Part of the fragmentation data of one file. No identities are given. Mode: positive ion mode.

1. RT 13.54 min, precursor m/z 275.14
257.2229 ... 100
256.1605 ... 69
175.2243 ... 61
265.2938 ... 31
157.1496 ... 22
258.3120 ... 21
215.1902 ... 19
239.1683 ... 16
158.1819 ... 14
238.2281 ... 13
229.2414 ... 12
228.0796 ... 12
156.0871 ... 11
142.1388 ... 11
230.2488 ... 10
194.2400 ... 7
154.1950 ... 7
214.2162 ... 6

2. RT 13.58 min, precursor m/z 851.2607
689.2888 ... 100
671.2626 ... 91
791.2954 ... 77
509.1877 ... 72
527.2539 ... 41
690.2745 ... 26
792.3773 ... 24
672.3361 ... 21
510.2935 ... 15
347.1901 ... 13
833.2167 ... 13
731.2786 ... 12
629.3060 ... 8
528.3462 ... 7
365.2504 ... 7
834.2898 ... 4
467.2686 ... 4
732.2736 ... 4

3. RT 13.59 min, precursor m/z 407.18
390.2203 ... 100
372.3173 ... 20
250.1699 ... 19
389.2543 ... 11
232.1246 ... 11
388.2717 ... 8
348.2113 ... 8
215.1539 ... 6
233.1386 ... 5
371.2118 ... 4
347.1962 ... 4

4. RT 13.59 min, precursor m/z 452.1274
433.2769 ... 100
434.2838 ... 71
442.1385 ... 56
362.2692 ... 39
435.2748 ... 33
331.2468 ... 29
415.2694 ... 28
443.0085 ... 26
338.2487 ... 26
408.2899 ... 20
289.1419 ... 19
393.2779 ... 19
271.1312 ... 19
407.3246 ... 16
416.1053 ... 15
370.0384 ... 15
305.3370 ... 15
361.1659 ... 14

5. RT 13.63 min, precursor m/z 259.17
241.1969 ... 100
240.2169 ... 75
213.2455 ... 42
129.1415 ... 40
141.1247 ... 39
222.2040 ... 35
242.1880 ... 32
214.2120 ... 29
223.1319 ... 19
199.1548 ... 12
249.8513 ... 12
215.2481 ... 9
142.1103 ... 7
185.0681 ... 6
200.1787 ... 6
198.1951 ... 6
195.1514 ... 5
196.2413 ... 5

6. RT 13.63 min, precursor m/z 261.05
129.0457 ... 100
243.2171 ... 87
242.2224 ... 72
147.1024 ... 36
244.2841 ... 21
148.1104 ... 11
130.0847 ... 10
224.0426 ... 5
143.1511 ... 5
171.1242 ... 5
226.1716 ... 4
200.2184 ... 3
225.2505 ... 3

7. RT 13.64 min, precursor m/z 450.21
403.0031 ... 100
432.3261 ... 77
223.0004 ... 62
381.1488 ... 58
431.4588 ... 55
330.2440 ... 42
433.3016 ... 29
414.3395 ... 28
365.3768 ... 28
271.2098 ... 21
180.1851 ... 17
404.0141 ... 17
288.3410 ... 16
430.6936 ... 12
405.2655 ... 12
439.7586 ... 12
389.3004 ... 12
413.1548 ... 11

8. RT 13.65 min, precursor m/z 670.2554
509.2436 ... 100
651.3403 ... 25
347.0977 ... 21
653.3300 ... 15
652.3293 ... 13
554.3469 ... 8
498.4037 ... 8
626.2534 ... 6
611.1239 ... 6
609.8645 ... 5
527.3283 ... 5
556.2411 ... 4
538.3652 ... 4
668.7053 ... 4
588.2633 ... 4
571.2897 ... 4
558.4977 ... 4
449.3555 ... 4

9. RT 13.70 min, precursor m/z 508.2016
347.2404 ... 100
489.2706 ... 40
490.3067 ... 21
407.2369 ... 16
499.0402 ... 13
498.2064 ... 13
311.2903 ... 12
491.2826 ... 11
471.4232 ... 10
395.2687 ... 10
463.3946 ... 9
408.3169 ... 9
328.2997 ... 7
417.3457 ... 7
365.2210 ... 7
409.3136 ... 6
464.3679 ... 6
379.2936 ... 6

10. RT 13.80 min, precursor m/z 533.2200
362.2627 ... 100
514.2810 ... 48
515.2140 ... 28
523.1001 ... 28
443.3282 ... 21
417.2358 ... 18
516.3049 ... 12
497.4762 ... 11
190.1842 ... 11
418.3876 ... 10
472.1873 ... 10
488.3404 ... 10
361.1213 ... 9
401.1911 ... 9
365.1468 ... 9
191.1807 ... 9
403.2925 ... 8
419.2948 ... 8

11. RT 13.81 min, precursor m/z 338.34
319.2370 ... 100
320.2057 ... 57
321.2907 ... 45
257.2109 ... 44
272.0899 ... 33
329.0521 ... 28
175.1519 ... 28
217.1791 ... 20
328.1492 ... 15
303.3251 ... 13
260.3004 ... 11
292.2912 ... 11
277.1931 ... 10
209.1670 ... 10
293.2000 ... 10
279.3422 ... 9
266.1606 ... 9
205.1280 ... 8

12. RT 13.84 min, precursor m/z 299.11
271.1215 ... 100
211.1212 ... 65
281.1492 ... 56
226.1861 ... 46
208.1361 ... 35
136.1678 ... 29
225.1867 ... 27
280.1991 ... 18
290.0784 ... 12
209.1555 ... 12
254.2724 ... 11
272.2246 ... 11
282.2620 ... 9
253.1060 ... 7
289.2146 ... 7
227.1931 ... 7
239.2131 ... 6
179.1470 ... 6

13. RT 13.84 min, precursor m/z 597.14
515.3293 ... 100
425.4485 ... 72
434.3586 ... 65
578.2996 ... 64
579.3650 ... 56
566.3928 ... 35
426.2634 ... 34
353.1949 ... 33
506.0596 ... 29
467.2086 ... 28
552.4268 ... 27
536.1030 ... 26
587.3428 ... 25
405.2605 ... 23
516.4366 ... 23
483.2470 ... 20
344.2665 ... 19
580.3480 ... 19

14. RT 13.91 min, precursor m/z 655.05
636.2437 ... 100
637.2947 ... 56
638.3565 ... 35
527.3284 ... 34
595.1304 ... 27
492.2870 ... 25
539.4023 ... 25
610.3067 ... 23
526.2678 ... 22
510.2153 ... 20
525.2882 ... 19
618.1250 ... 18
467.4039 ... 15
521.3433 ... 14
507.2866 ... 14
626.4583 ... 14
644.7983 ... 14
475.2453 ... 13

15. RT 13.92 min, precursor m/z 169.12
151.0846 ... 100
152.0312 ... 83
122.1215 ... 41
150.0686 ... 29
95.1290 ... 22
124.1302 ... 16
121.0883 ... 11
141.1752 ... 7
140.0343 ... 3
148.1932 ... 3

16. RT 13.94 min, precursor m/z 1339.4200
1175.4521 ... 100
1277.3701 ... 87
1278.4496 ... 77
1176.4381 ... 75
1013.3517 ... 57
1157.3373 ... 47
995.3650 ... 38
1158.3606 ... 33
1014.3610 ... 33
851.3077 ... 30
996.3770 ... 27
1279.4298 ... 26
833.2604 ... 25
1177.4755 ... 24
671.2710 ... 22
509.2397 ... 15
834.4328 ... 15
1217.3547 ... 14

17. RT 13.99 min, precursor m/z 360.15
342.2266 ... 100
325.0272 ... 86
341.1820 ... 65
299.1562 ... 43
343.2870 ... 40
300.1927 ... 28
351.1276 ... 27
270.2875 ... 22
239.1960 ... 20
246.2319 ... 18
281.2376 ... 18
240.1985 ... 17
323.9766 ... 15
344.1888 ... 15
351.8655 ... 15
214.1130 ... 14
301.2711 ... 14
269.1606 ... 13

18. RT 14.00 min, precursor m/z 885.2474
543.1967 ... 100
866.7970 ... 85
865.8527 ... 47
868.0925 ... 45
689.3478 ... 25
840.2622 ... 23
824.4386 ... 16
755.4247 ... 16
754.6393 ... 15
542.4368 ... 14
721.8458 ... 14
812.4636 ... 14
823.5754 ... 13
450.1834 ... 13
522.3807 ... 13
848.1223 ... 12
658.5802 ... 12
637.4094 ... 12

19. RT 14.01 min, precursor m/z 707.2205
527.2332 ... 100
687.2766 ... 28
533.3027 ... 27
686.2531 ... 24
429.2201 ... 21
688.1674 ... 15
645.2278 ... 14
362.2754 ... 14
543.2681 ... 13
525.1694 ... 9
685.3476 ... 9
584.2941 ... 8
363.2581 ... 8
573.5150 ... 7
588.3690 ... 7
585.1695 ... 6
558.3203 ... 6
669.3248 ... 6

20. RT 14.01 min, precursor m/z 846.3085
828.4413 ... 100
827.6389 ... 87
829.4370 ... 84
324.9765 ... 83
731.3951 ... 48
826.8085 ... 35
713.2931 ... 33
717.3696 ... 32
503.2610 ... 30
730.3292 ... 29
602.2964 ... 28
690.1919 ... 28
803.3273 ... 28
714.3834 ... 27
689.3784 ... 25
675.2680 ... 25
716.3557 ... 24
786.2828 ... 24

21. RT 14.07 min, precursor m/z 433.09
365.1266 ... 100
387.0426 ... 75
207.1591 ... 41
415.1944 ... 24
414.2071 ... 15
353.1739 ... 15
327.0387 ... 10
263.2103 ... 7
344.1810 ... 6
422.8032 ... 6
416.2355 ... 6
424.4974 ... 6
388.1339 ... 6
423.6834 ... 5
267.2637 ... 5
397.3496 ... 5
272.2199 ... 5
147.0826 ... 4

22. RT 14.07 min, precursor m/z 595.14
577.3157 ... 100
576.3243 ... 96
527.2909 ... 95
549.1455 ... 37
351.0702 ... 36
481.2473 ... 32
578.3763 ... 24
550.3745 ... 24
479.3825 ... 23
482.3421 ... 21
586.1353 ... 21
460.2040 ... 20
448.2654 ... 20
585.3342 ... 19
252.1230 ... 18
350.0694 ... 17
463.2442 ... 17
584.6656 ... 15

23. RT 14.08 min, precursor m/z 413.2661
301.1826 ... 100
394.2680 ... 64
395.2839 ... 62
353.2387 ... 26
322.2680 ... 18
299.1644 ... 18
404.0474 ... 18
396.2364 ... 17
350.4302 ... 16
212.1520 ... 15
352.0414 ... 13
323.2673 ... 12
403.1538 ... 12
171.1261 ... 11
233.0846 ... 10
404.9655 ... 9
330.1594 ... 9
300.1622 ... 8

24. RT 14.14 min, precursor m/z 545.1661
365.1805 ... 100
527.3680 ... 28
528.2574 ... 24
526.3241 ... 20
535.3931 ... 10
537.2729 ... 9
525.5875 ... 7
536.1308 ... 7
382.2202 ... 7
413.2827 ... 6
516.4757 ... 6
425.3510 ... 6
366.3047 ... 6
201.1855 ... 6
373.1110 ... 5
488.1841 ... 5
429.4724 ... 4
397.2692 ... 4

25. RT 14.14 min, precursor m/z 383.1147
203.0867 ... 100
202.1656 ... 46
366.2533 ... 18
364.1671 ... 4
365.1914 ... 4

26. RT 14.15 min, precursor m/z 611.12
592.2863 ... 100
593.2706 ... 48
566.3350 ... 42
481.3319 ... 32
460.0820 ... 32
550.3318 ... 30
594.2817 ... 29
601.1943 ... 28
495.3477 ... 27
497.4975 ... 27
367.2309 ... 25
509.2292 ... 25
482.4708 ... 25
580.7457 ... 24
551.1155 ... 23
549.6055 ... 21
449.2262 ... 20
479.2128 ... 20

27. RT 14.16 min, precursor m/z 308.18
289.1269 ... 100
290.2247 ... 98
175.1360 ... 65
263.3195 ... 37
291.1384 ... 34
207.2049 ... 23
261.1845 ... 22
272.2477 ... 21
247.2740 ... 17
277.2565 ... 13
264.2360 ... 12
269.2864 ... 11
233.2389 ... 11
192.1699 ... 10
193.0491 ... 10
248.2810 ... 9
174.0434 ... 9
218.0758 ... 8

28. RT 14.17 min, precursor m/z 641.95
623.1953 ... 100
624.2943 ... 80
521.0996 ... 40
527.3878 ... 31
625.4166 ... 30
551.1683 ... 29
512.3765 ... 29
632.2407 ... 26
581.1623 ... 24
612.4797 ... 21
530.2994 ... 20
582.3466 ... 20
479.2231 ... 20
597.2231 ... 19
374.2065 ... 19
552.1526 ... 19
462.1815 ... 18
526.2655 ... 17

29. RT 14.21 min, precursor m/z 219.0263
201.1432 ... 100
200.0977 ... 73
148.0998 ... 40
129.1532 ... 20
175.1891 ... 19
173.1508 ... 17
130.0658 ... 7
184.1545 ... 6
86.1207 ... 6
188.1650 ... 6
155.1575 ... 5
159.1519 ... 5
74.1065 ... 5
131.9171 ... 4
176.1794 ... 4

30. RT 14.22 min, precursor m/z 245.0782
200.0775 ... 100
227.1124 ... 86
226.1254 ... 49
112.1371 ... 31
235.9795 ... 29
200.8391 ... 17
228.2448 ... 15
209.2029 ... 13
129.1332 ... 12
176.1129 ... 12
229.1666 ... 12
185.2147 ... 11
235.1468 ... 11
199.1300 ... 8
186.1334 ... 7
148.1879 ... 7
215.2432 ... 6
198.0328 ... 6

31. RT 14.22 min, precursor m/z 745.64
527.1953 ... 100
727.3007 ... 76
728.3528 ... 64
726.3604 ... 44
403.2681 ... 35
624.9215 ... 27
583.3594 ... 22
528.2509 ... 22
700.3560 ... 20
613.2237 ... 18
631.3765 ... 17
685.2872 ... 17
701.2815 ... 16
736.5240 ... 15
597.2494 ... 15
702.2134 ... 15
402.4531 ... 14
516.2080 ... 14

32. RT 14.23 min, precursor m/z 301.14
283.2037 ... 100
284.1746 ... 40
282.1846 ... 32
245.2141 ... 31
272.1360 ... 24
273.2031 ... 19
212.0797 ... 17
211.1474 ... 16
186.1239 ... 16
255.1635 ... 15
256.2711 ... 15
226.1893 ... 13
271.1575 ... 12
204.1678 ... 12
254.2921 ... 10
228.2463 ... 10
239.0788 ... 9
265.2419 ... 9

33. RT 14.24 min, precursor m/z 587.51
568.2701 ... 100
527.2514 ... 95
569.1978 ... 86
424.2960 ... 38
570.3210 ... 37
471.3717 ... 37
473.2898 ... 28
457.2416 ... 27
472.2564 ... 20
426.1532 ... 20
467.2894 ... 19
425.1144 ... 19
528.3057 ... 18
458.3018 ... 18
556.4110 ... 18
456.1353 ... 17
519.1683 ... 17
526.3473 ... 16

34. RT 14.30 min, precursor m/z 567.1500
548.2561 ... 100
549.3320 ... 59
387.1240 ... 34
507.0385 ... 28
550.3629 ... 26
453.3862 ... 25
522.3020 ... 23
451.4343 ... 23
446.3997 ... 19
556.7802 ... 19
419.0984 ... 19
551.5656 ... 19
404.2893 ... 16
389.2076 ... 16
508.0697 ... 16
519.9848 ... 14
425.1952 ... 14
368.2637 ... 13

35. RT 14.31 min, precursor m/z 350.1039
332.3530 ... 100
333.4004 ... 41
334.4164 ... 38
331.2306 ... 9
306.2113 ... 4
315.3224 ... 4
317.3493 ... 4
278.2588 ... 4
340.9665 ... 3
290.1453 ... 3
252.2812 ... 3

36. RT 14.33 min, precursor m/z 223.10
177.0455 ... 100
205.1116 ... 30
204.0747 ... 15
178.0790 ... 12
207.2242 ... 9
213.9368 ... 9
179.0638 ... 6
214.8392 ... 6
213.1284 ... 5
181.2223 ... 3
192.7698 ... 3

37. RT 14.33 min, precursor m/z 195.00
177.2219 ... 100
186.1906 ... 19
176.1240 ... 12
165.2120 ... 12
153.0113 ... 11
154.1101 ... 9
178.1820 ... 8
149.0757 ... 7
148.1509 ... 6
150.0998 ... 6
137.1575 ... 6
175.1655 ... 5
119.1420 ... 4
122.9067 ... 4
147.1617 ... 3
159.0879 ... 3
132.1415 ... 3

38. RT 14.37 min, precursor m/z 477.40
387.1914 ... 100
459.3104 ... 85
458.3425 ... 66
365.2233 ... 55
460.2967 ... 31
207.0716 ... 16
432.2809 ... 14
433.3330 ... 11
405.2808 ... 11
392.3926 ... 11
316.1839 ... 11
416.5008 ... 11
420.3284 ... 10
434.4061 ... 10
314.3130 ... 10
418.7856 ... 9
441.3975 ... 9
267.2136 ... 8

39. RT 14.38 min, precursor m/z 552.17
210.1407 ... 100
550.6246 ... 99
533.3163 ... 88
534.3312 ... 67
436.3222 ... 31
542.0752 ... 30
492.1356 ... 26
209.0476 ... 24
535.3976 ... 23
373.2389 ... 22
372.1921 ... 21
437.3698 ... 21
433.1629 ... 20
371.1460 ... 19
389.3255 ... 19
391.2932 ... 19
365.2651 ... 18
491.1985 ... 17

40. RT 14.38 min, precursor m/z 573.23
554.3702 ... 100
555.3817 ... 57
461.2019 ... 36
230.0841 ... 36
514.2543 ... 35
512.0298 ... 31
513.0760 ... 29
454.2770 ... 24
453.3752 ... 23
556.3375 ... 22
346.2085 ... 21
410.2175 ... 17
528.3237 ... 17
563.2054 ... 17
460.1143 ... 16
425.1827 ... 16
482.2021 ... 14
457.2296 ... 14

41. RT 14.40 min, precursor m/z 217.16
199.1636 ... 100
200.1319 ... 73
198.1764 ... 23
173.1913 ... 18
154.1101 ... 17
185.1555 ... 16
207.9878 ... 15
157.0807 ... 12
181.1913 ... 9
127.0417 ... 8
208.9883 ... 6
116.0714 ... 6
144.1806 ... 5
155.0782 ... 5
158.1321 ... 5
201.2403 ... 5
182.1163 ... 4
189.2038 ... 4

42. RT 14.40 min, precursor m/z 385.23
367.2843 ... 100
366.2614 ... 64
203.0781 ... 62
204.0585 ... 42
205.0604 ... 42
287.2135 ... 33
368.1929 ... 23
325.1496 ... 17
340.2484 ... 16
140.1525 ... 16
273.0751 ... 14
269.1456 ... 13
341.2474 ... 12
248.9565 ... 11
339.1437 ... 10
255.2195 ... 10
354.3582 ... 9
180.1987 ... 9

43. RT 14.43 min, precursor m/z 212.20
177.1892 ... 100
195.2152 ... 27
191.1321 ... 12
194.1437 ... 10
166.0917 ... 9
199.9480 ... 6
193.1859 ... 5
95.1219 ... 4

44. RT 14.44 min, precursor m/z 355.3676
337.2063 ... 100
267.1706 ... 52
336.3040 ... 49
273.3436 ... 39
338.1434 ... 31
265.2255 ... 15
318.8355 ... 13
285.0687 ... 13
311.1909 ... 12
226.2298 ... 12
263.3264 ... 10
295.1002 ... 9
310.2228 ... 8
294.1387 ... 8
283.1734 ... 7
254.2738 ... 6
201.1228 ... 6
287.1655 ... 6

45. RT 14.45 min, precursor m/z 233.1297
215.1309 ... 100
188.1418 ... 23
214.1887 ... 23
216.1478 ... 21
224.2548 ... 19
212.0667 ... 17
97.0317 ... 12
143.1231 ... 10
173.1428 ... 9
186.2181 ... 9
165.1585 ... 8
212.8250 ... 8
189.0879 ... 8
171.1890 ... 7
118.0895 ... 7
191.1590 ... 6
161.1695 ... 6
202.9084 ... 6

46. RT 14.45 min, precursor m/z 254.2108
195.1794 ... 100
194.2181 ... 66
237.2387 ... 42
236.1899 ... 19
235.1637 ... 13
207.0971 ... 8
211.2150 ... 5
208.0887 ... 4
220.1654 ... 4
212.2225 ... 4
225.0056 ... 4

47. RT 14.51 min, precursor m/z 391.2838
372.2101 ... 100
373.2104 ... 70
215.1778 ... 41
233.1756 ... 30
271.1657 ... 26
374.2312 ... 23
149.0578 ... 22
381.4698 ... 20
354.2220 ... 17
275.2789 ... 17
330.3673 ... 16
250.1942 ... 16
232.2029 ... 16
331.2017 ... 16
360.1514 ... 15
243.1821 ... 14
355.2180 ... 13
319.1982 ... 12

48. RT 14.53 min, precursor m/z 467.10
448.3147 ... 100
449.3465 ... 55
457.3040 ... 52
407.1586 ... 42
305.1962 ... 34
347.1282 ... 28
422.3769 ... 27
352.2962 ... 27
376.0258 ... 23
338.3681 ... 22
406.3462 ... 20
408.2675 ... 19
397.7083 ... 19
366.4095 ... 17
430.1448 ... 16
304.2923 ... 16
450.3448 ... 14
354.3290 ... 14

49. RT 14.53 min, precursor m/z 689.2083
510.2384 ... 100
630.2640 ... 96
528.2714 ... 94
509.2730 ... 79
527.3088 ... 69
672.3223 ... 39
629.1998 ... 38
365.2148 ... 33
347.2047 ... 32
631.2880 ... 27
529.3018 ... 26
511.2849 ... 24
348.2174 ... 24
366.2439 ... 22
673.3718 ... 22
570.2339 ... 19
671.3712 ... 16
423.1183 ... 13

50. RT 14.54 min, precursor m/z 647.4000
527.1956 ... 100
629.3443 ... 84
628.3436 ... 81
531.3832 ... 28
630.3384 ... 26
602.1914 ... 26
416.2595 ... 21
533.2623 ... 18
603.2760 ... 18
611.1624 ... 15
515.2369 ... 15
304.2217 ... 15
532.2799 ... 14
586.0399 ... 14
557.2130 ... 13
528.2212 ... 12
418.2854 ... 12
518.2667 ... 12

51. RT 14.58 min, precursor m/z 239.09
111.0000 ... 100
123.0715 ... 85
221.1111 ... 76
193.1283 ... 69
220.1385 ... 55
222.1320 ... 55
195.1342 ... 49
202.1561 ... 43
153.0942 ... 43
139.0770 ... 31
182.0571 ... 25
194.1334 ... 24
179.0775 ... 23
122.0847 ... 22
176.9354 ... 21
151.1282 ... 20
163.2027 ... 18
192.1762 ... 16

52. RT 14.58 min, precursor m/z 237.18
201.1882 ... 100
219.1403 ... 75
192.0594 ... 39
162.1185 ... 36
227.2829 ... 31
161.1371 ... 28
192.8580 ... 25
191.1529 ... 25
218.2146 ... 20
220.0830 ... 19
166.1460 ... 16
145.1133 ... 14
228.1224 ... 14
163.1713 ... 13
228.8923 ... 9
209.2332 ... 9
146.0939 ... 9
200.0029 ... 7

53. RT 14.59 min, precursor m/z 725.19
707.3185 ... 100
706.3251 ... 91
382.2235 ... 36
605.3129 ... 35
383.2551 ... 32
527.3032 ... 31
708.2961 ... 31
604.3583 ... 26
665.2332 ... 22
664.1788 ... 22
681.3647 ... 20
595.3833 ... 17
689.2850 ... 16
610.3976 ... 16
381.2243 ... 15
544.1483 ... 14
563.2901 ... 14
597.1309 ... 14

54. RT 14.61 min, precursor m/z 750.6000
732.2573 ... 100
733.2853 ... 70
731.3033 ... 61
579.2983 ... 51
689.3350 ... 45
629.8228 ... 40
669.5412 ... 37
408.2391 ... 32
527.2545 ... 27
690.3363 ... 26
660.2974 ... 25
588.3692 ... 23
587.3057 ... 22
498.4015 ... 22
635.4429 ... 19
705.4072 ... 18
603.2522 ... 17
407.2179 ... 16

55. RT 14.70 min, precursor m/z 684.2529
434.2782 ... 100
667.3032 ... 54
668.3688 ... 34
515.2785 ... 25
353.1427 ... 24
669.2112 ... 17
596.3707 ... 16
343.1615 ... 14
527.2100 ... 13
344.2621 ... 13
571.3572 ... 12
565.2990 ... 11
676.7569 ... 11
524.2692 ... 11
605.5203 ... 10
641.3582 ... 10
675.8937 ... 10
539.3104 ... 10

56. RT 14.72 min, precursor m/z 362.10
272.2108 ... 100
281.0801 ... 39
343.1530 ... 19
353.1056 ... 11
344.1767 ... 11
326.2380 ... 9
352.1368 ... 8
281.8321 ... 6
325.1869 ... 5
214.2086 ... 5
301.2217 ... 4
332.1620 ... 4
246.2174 ... 4
263.1940 ... 4
345.2232 ... 3
230.1252 ... 3

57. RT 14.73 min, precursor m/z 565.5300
547.2725 ... 100
548.2919 ... 97
546.2473 ... 84
505.1480 ... 56
446.1996 ... 51
504.3647 ... 43
521.3459 ... 34
520.1501 ... 32
444.4224 ... 32
445.1740 ... 30
555.4214 ... 25
556.5616 ... 24
506.0325 ... 23
410.4881 ... 22
403.0869 ... 21
451.2547 ... 20
519.0375 ... 20
474.4691 ... 20

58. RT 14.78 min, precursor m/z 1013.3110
851.3011 ... 100
953.3605 ... 78
833.3665 ... 65
852.3250 ... 64
954.3778 ... 61
671.3123 ... 55
689.2382 ... 39
834.3802 ... 35
509.2531 ... 26
672.3386 ... 24
690.2990 ... 18
527.3003 ... 13
955.3596 ... 12
853.3250 ... 10
893.3733 ... 10
791.3099 ... 9
510.2428 ... 9
996.3621 ... 7

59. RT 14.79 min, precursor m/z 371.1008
281.1951 ... 100
250.1837 ... 56
353.2147 ... 56
352.1821 ... 52
361.3102 ... 46
254.2525 ... 32
280.1312 ... 26
326.2535 ... 18
354.1042 ... 15
327.2112 ... 14
190.2335 ... 13
362.3322 ... 13
241.1782 ... 12
297.3096 ... 11
214.1233 ... 11
340.4048 ... 11
355.2778 ... 10
240.1853 ... 9

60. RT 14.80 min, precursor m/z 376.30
357.2125 ... 100
358.2532 ... 68
315.1089 ... 48
260.2892 ... 45
359.2025 ... 17
366.9618 ... 16
316.1796 ... 15
331.2846 ... 14
228.2158 ... 12
129.1386 ... 10
258.2454 ... 9
262.2352 ... 9
285.1016 ... 9
261.2526 ... 8
332.0690 ... 8
255.0018 ... 8
360.2024 ... 8
313.3858 ... 7

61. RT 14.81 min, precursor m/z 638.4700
619.4637 ... 100
620.2986 ... 80
621.3334 ... 43
527.3932 ... 36
524.4974 ... 27
628.5950 ... 24
506.1406 ... 19
593.3374 ... 16
508.3064 ... 15
311.3825 ... 15
491.2956 ... 15
475.3340 ... 15
429.1925 ... 14
577.3725 ... 13
365.2307 ... 13
517.2750 ... 13
446.3783 ... 13
490.3645 ... 12

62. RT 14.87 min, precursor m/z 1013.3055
851.3435 ... 100
953.3435 ... 78
833.3539 ... 57
671.3448 ... 48
689.3054 ... 35
509.2672 ... 25
852.3237 ... 20
954.3816 ... 17
834.3317 ... 13
527.2567 ... 11
995.3273 ... 11
893.3221 ... 10
791.3229 ... 10
347.1794 ... 6
672.4243 ... 6
690.3550 ... 5
629.2688 ... 3

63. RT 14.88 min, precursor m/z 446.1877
429.2939 ... 100
430.3784 ... 23
330.1854 ... 16
355.3870 ... 13
328.2131 ... 5
427.2570 ... 4
411.2324 ... 4

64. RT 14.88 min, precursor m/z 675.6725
338.4175 ... 100
596.5452 ... 55
658.4180 ... 39
659.3066 ... 38
434.4425 ... 32
506.1528 ... 27
515.2205 ... 26
587.1979 ... 25
507.1656 ... 23
660.3131 ... 22
515.9387 ... 21
344.2053 ... 18
588.0205 ... 17
425.2025 ... 15
353.2983 ... 14
426.0854 ... 13
556.1476 ... 13
557.1838 ... 13

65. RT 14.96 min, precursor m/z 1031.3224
786.5143 ... 100
707.4329 ... 96
917.5281 ... 66
463.3640 ... 62
1012.5067 ... 58
800.5172 ... 54
787.6028 ... 48
693.5865 ... 44
594.3788 ... 36
958.7286 ... 32
708.5400 ... 30
1013.5897 ... 29
391.4345 ... 29
931.5690 ... 27
918.6609 ... 26
1002.6130 ... 26
714.6055 ... 23
481.3069 ... 18

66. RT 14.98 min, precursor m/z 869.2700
852.6442 ... 100
851.7542 ... 46
853.6720 ... 37
854.5481 ... 21
810.3849 ... 21
528.3310 ... 20
826.3967 ... 18
755.4568 ... 17
835.1804 ... 17
708.3420 ... 16
709.3678 ... 16
527.1898 ... 15
824.4449 ... 14
742.4457 ... 13
804.0831 ... 12
834.1241 ... 11
861.6593 ... 10
780.9735 ... 10

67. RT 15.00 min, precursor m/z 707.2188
689.9402 ... 100
366.1849 ... 97
365.2163 ... 87
691.5204 ... 51
690.8662 ... 45
661.9412 ... 23
662.8612 ... 21
672.0432 ... 20
586.1094 ... 19
673.0878 ... 16
528.1580 ... 15
663.6158 ... 15
648.0444 ... 14
588.2418 ... 13
649.0369 ... 12
594.1854 ... 10
423.2094 ... 10
589.2806 ... 10

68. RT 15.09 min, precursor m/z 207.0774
189.1043 ... 100
188.1069 ... 13
190.1965 ... 13
131.0843 ... 7
122.8954 ... 7
162.1141 ... 6
147.1005 ... 5

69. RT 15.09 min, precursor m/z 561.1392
542.2119 ... 100
543.2542 ... 58
500.3334 ... 27
544.1039 ... 25
501.2536 ... 25
445.3466 ... 25
440.2527 ... 22
391.3262 ... 22
373.0918 ... 22
516.1946 ... 20
431.2090 ... 20
493.2731 ... 19
470.1509 ... 18
441.1808 ... 17
432.0866 ... 16
423.3700 ... 16
429.2382 ... 14
218.1493 ... 14

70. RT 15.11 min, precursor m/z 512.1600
510.6095 ... 100
493.3037 ... 31
349.2321 ... 20
494.3122 ... 18
331.2929 ... 15
382.2485 ... 10
398.3416 ... 9
453.3724 ... 9
495.2299 ... 9
467.3274 ... 8
451.2556 ... 8
468.2479 ... 7
440.3798 ... 7
383.3145 ... 7
397.4005 ... 7
396.4178 ... 6
347.0728 ... 6
244.2454 ... 5

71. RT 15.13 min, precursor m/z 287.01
269.1769 ... 100
268.1447 ... 90
227.2614 ... 43
226.1740 ... 33
208.0954 ... 28
252.2875 ... 27
241.2272 ... 20
251.2540 ... 18
240.1880 ... 15
244.2372 ... 14
209.2473 ... 13
118.1200 ... 13
154.2014 ... 12
224.2115 ... 12
270.2005 ... 12
173.1977 ... 11
243.2544 ... 10
218.1537 ... 10

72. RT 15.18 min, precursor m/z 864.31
846.1420 ... 100
847.3260 ... 76
845.0012 ... 44
521.2648 ... 34
789.2291 ... 32
522.1752 ... 31
803.1143 ... 25
803.9745 ... 24
699.0531 ... 23
745.1451 ... 23
732.1515 ... 22
361.2696 ... 21
359.1660 ... 21
708.2349 ... 19
777.2662 ... 17
828.3840 ... 15
833.3281 ... 15
678.1396 ... 15

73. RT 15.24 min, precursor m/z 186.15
168.0935 ... 100
167.0315 ... 76
155.1115 ... 31
157.1668 ... 25
127.0647 ... 23
169.1760 ... 21
145.0903 ... 18
140.1320 ... 13
149.1796 ... 9
125.0349 ... 9
158.1256 ... 9
131.1360 ... 7
101.1018 ... 7
159.1223 ... 7
170.1237 ... 7
114.0816 ... 5
163.1685 ... 4
97.9617 ... 4

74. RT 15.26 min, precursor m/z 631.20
613.4321 ... 100
612.5500 ... 86
611.9299 ... 35
614.6242 ... 24
586.3882 ... 21
288.1051 ... 19
583.7549 ... 17
570.3937 ... 16
584.6302 ... 16
569.2446 ... 15
600.4670 ... 13
539.9768 ... 12
374.4041 ... 11
587.4312 ... 10
387.1194 ... 10
466.2287 ... 10
515.4377 ... 9
365.2273 ... 9

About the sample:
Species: Bacillus
Mass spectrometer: LTQ FT
Sample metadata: material: bacterial colony; method: nanoDESI LTQ FT
Project: MS/MS networking guided analysis of molecule and gene cluster families - Figure 1
